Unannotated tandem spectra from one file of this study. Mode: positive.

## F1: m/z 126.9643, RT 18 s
{"mass": [43.0304, 53.9400, 57.9345, 67.9344, 68.0242, 70.9406, 85.9366, 86.9397, 98.9267, 98.9624],
 "intensity": [18, 69, 100, 23, 23, 43, 16, 20, 13, 23]}

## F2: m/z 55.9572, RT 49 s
{"mass": [40.0183, 40.9887, 41.0269, 49.9871, 55.9578],
 "intensity": [2, 1, 1, 3, 100]}

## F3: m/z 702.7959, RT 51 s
{"mass": [90.9771, 288.9189, 304.8962, 442.8724, 452.8491, 458.8510, 474.8330, 520.8214, 572.8315, 588.8156],
 "intensity": [21, 12, 16, 14, 13, 41, 56, 17, 16, 100]}

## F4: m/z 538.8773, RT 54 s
{"mass": [82.9449, 96.9220, 98.9192, 208.8909, 216.9216, 218.9185, 220.9358, 226.9493, 266.8483, 276.8782],
 "intensity": [35, 57, 21, 76, 96, 100, 28, 47, 28, 25]}

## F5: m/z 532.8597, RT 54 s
{"mass": [96.9218, 210.8847, 212.8366, 217.9261, 218.9214, 232.8947, 278.8937, 280.8853, 396.9885, 400.2144],
 "intensity": [100, 42, 32, 31, 30, 46, 42, 57, 64, 32]}

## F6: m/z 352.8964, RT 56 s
{"mass": [80.9475, 96.9201, 96.9475, 98.9165, 121.9905, 191.0742, 233.0868, 245.0801, 249.0135, 291.0185],
 "intensity": [100, 19, 1, 10, 38, 55, 31, 23, 53, 60]}

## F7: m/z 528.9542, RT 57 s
{"mass": [112.8961, 174.8455, 250.9160, 397.7929, 403.0045, 420.2955, 460.9608, 470.9713, 492.8955, 528.9506],
 "intensity": [66, 14, 9, 5, 100, 9, 44, 8, 7, 12]}

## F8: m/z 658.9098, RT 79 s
{"mass": [96.9196, 136.0471, 162.0503, 178.0221, 396.9868, 427.8056, 454.9447, 522.9354, 590.9268, 597.9290],
 "intensity": [31, 28, 27, 30, 21, 27, 23, 90, 100, 19]}

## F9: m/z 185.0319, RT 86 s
{"mass": [56.9647, 84.0424, 84.0805, 87.0981, 94.9966, 96.0130, 122.0941, 124.0062, 124.9983, 168.0969],
 "intensity": [60, 26, 79, 78, 70, 100, 5, 68, 95, 11]}

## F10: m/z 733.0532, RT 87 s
{"mass": [228.0264, 315.0766, 337.0626, 354.0663, 375.0078, 396.9929, 397.9851, 565.0175, 715.0420, 733.0523],
 "intensity": [3, 4, 2, 2, 3, 15, 3, 6, 2, 100]}

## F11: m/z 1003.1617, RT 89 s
{"mass": [315.0788, 316.0819, 331.0515, 337.0655, 419.9223, 630.1494, 695.1078, 711.0674, 712.0715, 1003.1547],
 "intensity": [16, 5, 5, 1, 2, 2, 2, 100, 13, 30]}

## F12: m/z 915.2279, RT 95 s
{"mass": [139.0544, 315.0704, 331.0436, 332.0495, 623.1332, 623.9695, 624.1369],
 "intensity": [2, 1, 18, 2, 100, 1, 10]}

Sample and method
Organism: Homo sapiens
Mass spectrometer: 6545 Q-TOF LC/MS
Title: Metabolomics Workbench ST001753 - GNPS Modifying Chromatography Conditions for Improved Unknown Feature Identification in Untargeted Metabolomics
